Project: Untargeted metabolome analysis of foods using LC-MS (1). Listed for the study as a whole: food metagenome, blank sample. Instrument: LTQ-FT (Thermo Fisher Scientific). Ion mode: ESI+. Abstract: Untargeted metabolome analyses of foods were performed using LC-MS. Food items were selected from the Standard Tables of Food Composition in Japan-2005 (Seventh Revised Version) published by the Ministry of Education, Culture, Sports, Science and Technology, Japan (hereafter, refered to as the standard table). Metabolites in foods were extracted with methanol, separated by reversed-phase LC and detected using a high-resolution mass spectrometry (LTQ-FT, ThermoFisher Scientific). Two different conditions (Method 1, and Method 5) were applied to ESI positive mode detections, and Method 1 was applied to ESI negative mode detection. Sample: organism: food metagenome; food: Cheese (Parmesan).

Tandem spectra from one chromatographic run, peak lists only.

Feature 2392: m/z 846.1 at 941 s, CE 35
strong (>30%): 313.0 651.2 697.0 728.2 734.4 799.9 809.9 823.5
medium (5-30%): 760.0 827.3

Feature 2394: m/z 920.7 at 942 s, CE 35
strong (>30%): 642.5 705.5 789.2 866.8 883.8

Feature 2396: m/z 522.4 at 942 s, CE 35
strong (>30%): 391.0 464.2 485.8
medium (5-30%): 373.0 376.2 393.1 459.2 465.2 476.2 505.2

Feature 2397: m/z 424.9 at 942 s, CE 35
strong (>30%): 288.3 293.3 294.3 307.2 406.3 416.6
medium (5-30%): 279.3 389.2 407.3 415.6

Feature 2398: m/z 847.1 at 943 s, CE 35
strong (>30%): 332.0 352.3 803.7 829.4
medium (5-30%): 643.5 694.3 716.2 730.1 756.0 781.3

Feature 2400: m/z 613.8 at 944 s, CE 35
strong (>30%): 362.3 464.4 477.4 483.0 484.3 496.2 498.4 523.1 556.3 570.2

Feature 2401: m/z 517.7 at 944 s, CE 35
strong (>30%): 375.2 386.1 402.2 403.3 421.3 454.2 457.6 481.0 482.3 499.4

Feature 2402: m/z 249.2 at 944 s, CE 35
strong (>30%): 173.1 191.0 231.0
medium (5-30%): 114.9 118.0 132.0 172.5 174.9 207.9 232.1

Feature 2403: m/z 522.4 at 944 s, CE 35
strong (>30%): 390.9
medium (5-30%): 376.3 401.9 404.7 407.2 462.3 463.4 464.3 476.1 505.2

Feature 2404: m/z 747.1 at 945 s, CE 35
strong (>30%): 336.3 598.9 629.0 630.3 678.9 687.2 702.5 729.6
medium (5-30%): 433.1 701.5

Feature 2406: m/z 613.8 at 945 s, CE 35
strong (>30%): 295.3 462.4 466.4 484.3 486.5 498.1 532.3 551.7 555.2 578.0

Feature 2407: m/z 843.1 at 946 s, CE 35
strong (>30%): 776.9 823.7
medium (5-30%): 430.3 643.0 648.6 693.9 709.0 723.4 783.1 784.8

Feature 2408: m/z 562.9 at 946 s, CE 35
strong (>30%): 340.3 341.2 431.9 446.1 490.2 504.2 516.4 526.4 544.4 545.4

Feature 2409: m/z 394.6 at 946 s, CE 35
strong (>30%): 263.1 264.0 277.0 305.2 332.0 336.1 347.9 359.1 376.2
medium (5-30%): 194.1

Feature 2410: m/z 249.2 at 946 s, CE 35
strong (>30%): 114.8 132.1 172.9 203.0 231.1
medium (5-30%): 117.9 120.0 174.8 201.4 232.5

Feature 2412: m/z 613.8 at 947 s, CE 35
strong (>30%): 420.2 466.1 482.2 484.2 495.1 495.9 497.2 523.4 556.0 567.5

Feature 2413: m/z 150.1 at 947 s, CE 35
strong (>30%): 104.0 132.9

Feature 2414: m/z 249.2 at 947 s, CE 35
strong (>30%): 173.0 231.1
medium (5-30%): 114.9 117.9 131.8 134.0 191.1 193.2 207.9 232.1

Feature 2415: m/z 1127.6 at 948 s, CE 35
strong (>30%): 999.8 1052.6 1081.8 1095.4
medium (5-30%): 388.0

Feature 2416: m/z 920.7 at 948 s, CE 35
strong (>30%): 630.3 789.3 884.1

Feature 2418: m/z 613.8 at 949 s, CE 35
strong (>30%): 484.5 548.1 595.4
medium (5-30%): 323.4 441.3 481.9 494.9 539.3 558.9 577.4

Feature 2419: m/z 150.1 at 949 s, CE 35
strong (>30%): 103.9 132.9

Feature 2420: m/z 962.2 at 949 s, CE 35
strong (>30%): 906.0 929.6
medium (5-30%): 693.0 702.3 734.0 885.1 923.4 924.1

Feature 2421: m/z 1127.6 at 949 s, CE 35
strong (>30%): 566.4 1128.0
medium (5-30%): 800.5

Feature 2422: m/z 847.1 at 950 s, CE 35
strong (>30%): 695.1 707.2 715.2 716.2 718.2 729.4 730.2 731.8 748.7 781.0

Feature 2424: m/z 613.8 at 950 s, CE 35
strong (>30%): 291.6 326.4 423.1 426.1 466.4 480.9 482.4 509.7 555.3
medium (5-30%): 346.9

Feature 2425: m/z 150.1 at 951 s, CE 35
strong (>30%): 103.9 132.9

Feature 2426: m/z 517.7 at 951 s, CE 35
strong (>30%): 401.0 405.2 480.1 499.0 500.5
medium (5-30%): 240.2 276.9 368.1 399.0 479.5

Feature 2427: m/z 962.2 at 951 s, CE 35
strong (>30%): 702.1 719.6 915.6
medium (5-30%): 523.9 555.3 655.6 816.3 844.8 846.4 896.5

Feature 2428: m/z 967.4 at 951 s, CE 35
strong (>30%): 849.4 896.3 909.3 944.0 967.8
medium (5-30%): 685.4 794.1 835.7

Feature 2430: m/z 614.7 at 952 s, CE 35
strong (>30%): 467.5 475.0 476.1 483.3 495.6 497.8 499.4 500.3 524.8 578.0

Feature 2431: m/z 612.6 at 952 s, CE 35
strong (>30%): 356.7 368.4 376.4 424.9 467.4 482.9 537.5 553.9 566.3 575.9

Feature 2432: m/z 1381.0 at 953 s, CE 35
strong (>30%): 441.9 920.9

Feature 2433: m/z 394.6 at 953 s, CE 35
strong (>30%): 264.1 287.8 304.1 336.0 348.0 349.6 358.2 359.1 376.3 377.1

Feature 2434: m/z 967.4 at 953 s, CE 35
strong (>30%): 698.8 727.9 793.0 796.5 835.9 851.0 909.4 948.7
medium (5-30%): 832.9 850.0

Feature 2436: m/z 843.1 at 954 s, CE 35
strong (>30%): 409.3 612.8 675.2 712.0 782.5 784.9 824.9
medium (5-30%): 511.3 724.4 807.0

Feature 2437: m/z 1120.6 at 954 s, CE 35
strong (>30%): 362.0 392.3 410.8 640.3 868.3 976.5 1062.3 1078.4
medium (5-30%): 1102.4

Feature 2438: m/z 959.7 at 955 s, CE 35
strong (>30%): 417.8 547.4 671.3 718.3 790.5 836.3 855.0 898.6 900.8 936.8

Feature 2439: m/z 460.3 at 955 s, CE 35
strong (>30%): 313.1 329.0 331.3 344.0 400.9 415.4 424.5 444.7
medium (5-30%): 299.3 425.3

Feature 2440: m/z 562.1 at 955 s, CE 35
strong (>30%): 340.2 543.3
medium (5-30%): 250.2 341.4 359.3 433.1 460.3 471.4 489.4 544.4

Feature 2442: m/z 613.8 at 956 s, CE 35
strong (>30%): 482.3 494.4 496.1 509.3 532.6 540.1 545.2 556.5 577.3 595.2

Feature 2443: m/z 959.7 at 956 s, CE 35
strong (>30%): 477.1 657.0 810.1 827.8 843.0 931.0 935.9 940.8
medium (5-30%): 825.9

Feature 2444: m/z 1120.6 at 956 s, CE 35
strong (>30%): 1004.8
medium (5-30%): 981.2

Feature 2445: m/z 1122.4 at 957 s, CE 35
strong (>30%): 766.1 790.3 879.2 902.4 911.1 990.2 991.3
medium (5-30%): 778.2 878.3 890.3

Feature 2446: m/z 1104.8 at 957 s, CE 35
strong (>30%): 925.0 1063.2

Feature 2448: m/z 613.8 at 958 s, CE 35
strong (>30%): 474.0 482.4 484.2 495.2 496.1 523.5 533.1 555.4 566.9 568.4

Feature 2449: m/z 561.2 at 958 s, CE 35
strong (>30%): 340.2 543.3
medium (5-30%): 460.3 461.1 471.4 483.6 489.4
weak (<5%): 250.1 358.2 495.4

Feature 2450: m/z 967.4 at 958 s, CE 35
strong (>30%): 696.0 780.1 893.9
medium (5-30%): 444.5 524.2 768.5 887.0

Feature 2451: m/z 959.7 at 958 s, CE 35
strong (>30%): 729.2 812.2 816.0 830.0 838.9 843.5 921.9 927.5
medium (5-30%): 810.2 883.7

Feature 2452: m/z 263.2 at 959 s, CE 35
strong (>30%): 221.9 245.1
medium (5-30%): 132.0 166.0 174.1 199.2 216.9 235.0 241.2 246.1

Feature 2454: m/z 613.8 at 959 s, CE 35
strong (>30%): 448.1 460.2 483.0 494.2 498.0 505.2 554.0 596.2
medium (5-30%): 488.2 595.2

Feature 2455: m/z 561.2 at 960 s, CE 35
strong (>30%): 340.2 543.4
medium (5-30%): 244.2 250.0 430.1 432.1 460.3 471.2 489.2 542.8

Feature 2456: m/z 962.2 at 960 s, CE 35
strong (>30%): 616.6 780.7 897.5 913.1 915.9 916.7 943.5
medium (5-30%): 719.4 944.8

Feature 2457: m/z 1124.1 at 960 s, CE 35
strong (>30%): 442.4 589.9 866.6 980.3

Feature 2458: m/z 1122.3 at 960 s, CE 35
strong (>30%): 566.1 777.7 878.1 890.2 990.2 1037.4 1099.0
medium (5-30%): 621.6 790.3 1122.3

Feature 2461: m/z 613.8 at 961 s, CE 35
strong (>30%): 405.3 467.0 468.5 496.1 497.2 523.8 546.3
medium (5-30%): 259.9 482.2 521.0

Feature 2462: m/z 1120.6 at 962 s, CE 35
strong (>30%): 968.9 1002.4
medium (5-30%): 819.3 990.2

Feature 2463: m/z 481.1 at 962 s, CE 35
strong (>30%): 350.0 363.4 381.0 445.1 464.4
medium (5-30%): 246.2 332.1 355.0 365.2 437.3

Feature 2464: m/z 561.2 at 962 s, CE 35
strong (>30%): 340.1 543.3
medium (5-30%): 244.1 268.1 443.1 460.3 471.2 489.4 502.9 524.7

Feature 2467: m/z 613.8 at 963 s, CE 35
strong (>30%): 462.9 475.3 482.5 495.1 496.1 555.0 555.9 575.9 578.0 595.4

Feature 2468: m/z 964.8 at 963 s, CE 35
strong (>30%): 833.3 853.3
medium (5-30%): 264.1 598.0 905.7 926.1

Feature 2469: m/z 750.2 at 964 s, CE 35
strong (>30%): 558.9 589.2 604.5 668.1 688.2 720.0 750.4
medium (5-30%): 632.8 648.6 692.0

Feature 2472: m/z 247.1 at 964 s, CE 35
strong (>30%): 117.9 230.1
medium (5-30%): 71.9 184.0 187.2 201.0 229.1
weak (<5%): 115.9 175.2 188.3

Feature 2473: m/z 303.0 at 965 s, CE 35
strong (>30%): 185.0 261.9
medium (5-30%): 214.8 218.0 258.3 259.0 284.7
weak (<5%): 203.0 256.9

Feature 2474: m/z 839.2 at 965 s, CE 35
strong (>30%): 272.8 514.3 594.5 687.3 731.3 740.7 838.9
medium (5-30%): 501.4

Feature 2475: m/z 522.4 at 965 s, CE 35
strong (>30%): 376.0 391.0 405.1 462.2 478.3 486.0
medium (5-30%): 370.2 371.2 404.1 434.0

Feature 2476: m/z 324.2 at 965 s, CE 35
strong (>30%): 268.2
medium (5-30%): 225.0
weak (<5%): 207.2 307.0

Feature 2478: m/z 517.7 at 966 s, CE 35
strong (>30%): 257.3 399.2 403.1 430.1 481.0
medium (5-30%): 386.3 399.9 401.0 421.3 428.1

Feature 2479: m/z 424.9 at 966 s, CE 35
strong (>30%): 294.1 306.1 307.1 407.5 416.4
medium (5-30%): 295.5 309.1 325.4 378.2 379.3

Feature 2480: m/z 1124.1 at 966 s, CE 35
strong (>30%): 1058.5
medium (5-30%): 554.1

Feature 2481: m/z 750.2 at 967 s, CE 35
strong (>30%): 257.2 427.0 494.1 542.6 584.2 618.3 629.9 632.3 711.8 714.1

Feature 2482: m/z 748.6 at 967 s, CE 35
strong (>30%): 487.1 620.4 623.2 631.1 660.4 680.6 711.8 729.9
medium (5-30%): 416.1 683.0

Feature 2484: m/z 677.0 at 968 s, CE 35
strong (>30%): 425.4 467.9 510.1 557.3 559.1 562.2 587.2 613.2 619.1 631.4

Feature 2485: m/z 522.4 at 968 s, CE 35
strong (>30%): 346.7 358.2 404.3 486.0 504.0
medium (5-30%): 376.4 392.3 413.2 476.1 484.4

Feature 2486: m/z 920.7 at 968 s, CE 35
strong (>30%): 771.1 803.5

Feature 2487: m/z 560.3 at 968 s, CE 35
strong (>30%): 340.3 543.3
medium (5-30%): 358.2 429.3 442.1 460.3 471.4 489.4 503.2 524.1

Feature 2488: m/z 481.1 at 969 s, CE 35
strong (>30%): 349.6 350.2 363.1 381.1 445.0
medium (5-30%): 332.1 348.8 366.1 412.4 472.0

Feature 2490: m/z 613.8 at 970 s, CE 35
strong (>30%): 439.1 483.1 484.9 495.0 495.8 496.5 497.1 577.3
medium (5-30%): 450.2 594.2

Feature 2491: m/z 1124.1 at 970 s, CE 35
strong (>30%): 512.1 979.7

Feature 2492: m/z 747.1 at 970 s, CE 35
strong (>30%): 219.3 423.3 575.4 613.4 616.3 618.1 631.0
medium (5-30%): 642.0

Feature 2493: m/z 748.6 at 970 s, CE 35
strong (>30%): 598.6 612.2 617.3 618.0 625.0 690.3 701.2 703.3 712.2 738.1

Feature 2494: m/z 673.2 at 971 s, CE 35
strong (>30%): 394.0 521.3 524.5 527.0 541.3 544.4 556.2 585.0 637.0
medium (5-30%): 656.1

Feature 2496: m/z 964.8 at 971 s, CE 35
strong (>30%): 674.4 761.1 818.1 876.0
medium (5-30%): 734.9 815.0 849.4

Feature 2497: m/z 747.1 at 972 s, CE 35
strong (>30%): 381.7 511.1 543.3 577.4 580.2 621.5 681.5 689.1 690.0
medium (5-30%): 546.4

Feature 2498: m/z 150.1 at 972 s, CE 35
strong (>30%): 104.0 132.9

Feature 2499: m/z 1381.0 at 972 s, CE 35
strong (>30%): 654.2

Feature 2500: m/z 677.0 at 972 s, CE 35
strong (>30%): 473.1 512.4 545.9 562.8 603.2 639.1 659.2
medium (5-30%): 510.2 561.0 609.3

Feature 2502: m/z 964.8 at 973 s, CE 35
strong (>30%): 704.5 761.2 896.2 906.7
medium (5-30%): 716.7 733.2 854.7 918.2

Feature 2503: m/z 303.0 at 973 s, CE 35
strong (>30%): 185.0 261.8
medium (5-30%): 214.8 217.9 259.0 284.9
weak (<5%): 258.3

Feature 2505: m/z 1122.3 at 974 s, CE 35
strong (>30%): 790.1 878.0 990.0 991.0 992.2 1047.8 1122.2
medium (5-30%): 766.6 890.0 1093.5

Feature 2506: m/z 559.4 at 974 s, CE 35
strong (>30%): 313.3 405.2 412.1 427.6 428.4 429.1 430.2 443.1 502.4 523.0

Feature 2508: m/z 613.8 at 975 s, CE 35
strong (>30%): 319.3 382.0 449.1 461.2 497.4 545.4 568.2 578.3
medium (5-30%): 487.0 594.0

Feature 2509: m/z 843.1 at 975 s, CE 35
strong (>30%): 693.1 766.1
medium (5-30%): 427.2 596.5 712.1 726.6

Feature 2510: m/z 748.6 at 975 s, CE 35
strong (>30%): 220.1 533.0 599.2 617.1 637.4 680.2 681.1 689.9 710.0 712.2

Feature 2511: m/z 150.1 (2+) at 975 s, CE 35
strong (>30%): 132.9
medium (5-30%): 104.0

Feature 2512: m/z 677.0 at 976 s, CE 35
strong (>30%): 511.4 525.9 527.0 546.1 562.3 587.3 597.0 640.9 658.1 660.1

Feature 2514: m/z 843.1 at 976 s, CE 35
strong (>30%): 594.2 630.7 656.3 689.4 692.3 693.3 711.1 784.7 797.3 806.2

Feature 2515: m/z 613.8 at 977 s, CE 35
strong (>30%): 445.2 482.1 483.7 495.7 556.1 568.3 578.5
medium (5-30%): 464.3 465.0 493.6

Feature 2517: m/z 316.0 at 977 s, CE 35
strong (>30%): 184.9
medium (5-30%): 108.9 215.8 270.1 275.0 298.1
weak (<5%): 186.8 198.1 217.3 269.2

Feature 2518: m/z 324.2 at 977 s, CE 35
strong (>30%): 268.2
medium (5-30%): 212.0 225.1
weak (<5%): 307.0

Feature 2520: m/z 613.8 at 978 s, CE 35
strong (>30%): 368.0 395.5 482.2 495.1 496.2 545.3 555.2 556.2 569.1 577.0

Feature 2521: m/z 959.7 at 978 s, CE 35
strong (>30%): 789.3 843.0 900.9
medium (5-30%): 518.7 861.4

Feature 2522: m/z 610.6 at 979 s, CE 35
strong (>30%): 292.3 422.3 448.6 461.1 480.7 492.0 493.2 536.8 593.1 600.6

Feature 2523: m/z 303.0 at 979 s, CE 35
strong (>30%): 185.0
medium (5-30%): 214.8 258.8 261.9 285.0
weak (<5%): 175.4 202.9 218.0

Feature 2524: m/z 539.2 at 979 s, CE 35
strong (>30%): 318.2 521.0
medium (5-30%): 335.9 372.2 425.2 450.0 465.2 465.9 503.2 512.9

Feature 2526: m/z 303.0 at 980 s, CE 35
strong (>30%): 184.9 261.8
medium (5-30%): 214.8 217.9 258.8 285.0
weak (<5%): 173.9 256.9

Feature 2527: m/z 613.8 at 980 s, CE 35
strong (>30%): 496.0 577.2 595.2
medium (5-30%): 404.9 451.9 483.7 500.2 534.3 556.3 570.1

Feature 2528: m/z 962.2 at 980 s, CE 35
strong (>30%): 662.5 717.6 719.5 806.1 845.8 926.1
medium (5-30%): 509.4 845.1 917.7 941.3

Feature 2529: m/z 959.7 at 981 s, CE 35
strong (>30%): 358.8 798.3 870.1

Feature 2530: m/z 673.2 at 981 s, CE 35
strong (>30%): 182.0 557.5 628.9 634.7 637.2 655.1
medium (5-30%): 430.4 664.0

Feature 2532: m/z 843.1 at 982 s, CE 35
strong (>30%): 584.8 683.7 696.1 763.0 766.8 796.7

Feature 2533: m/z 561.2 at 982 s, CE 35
strong (>30%): 340.2 460.3 489.3 543.4
medium (5-30%): 244.3 250.1 443.0 446.0 471.3 503.1

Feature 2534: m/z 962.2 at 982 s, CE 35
strong (>30%): 345.2

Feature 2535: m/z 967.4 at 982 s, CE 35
strong (>30%): 721.9 818.0 908.8 961.6
medium (5-30%): 653.9 910.3

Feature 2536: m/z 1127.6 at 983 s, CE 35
strong (>30%): 1128.1

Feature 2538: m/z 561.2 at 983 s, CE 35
strong (>30%): 340.1 543.3
medium (5-30%): 244.1 358.0 369.5 455.1 460.1 471.4 489.3 501.0

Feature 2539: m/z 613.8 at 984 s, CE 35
strong (>30%): 480.1 485.4 495.3 496.4 498.3 499.4 523.9 567.5 577.6
medium (5-30%): 307.1

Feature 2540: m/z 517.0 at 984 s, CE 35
strong (>30%): 186.9 193.1 376.2 377.1 458.9 486.3
medium (5-30%): 301.1 361.9 371.1 499.2
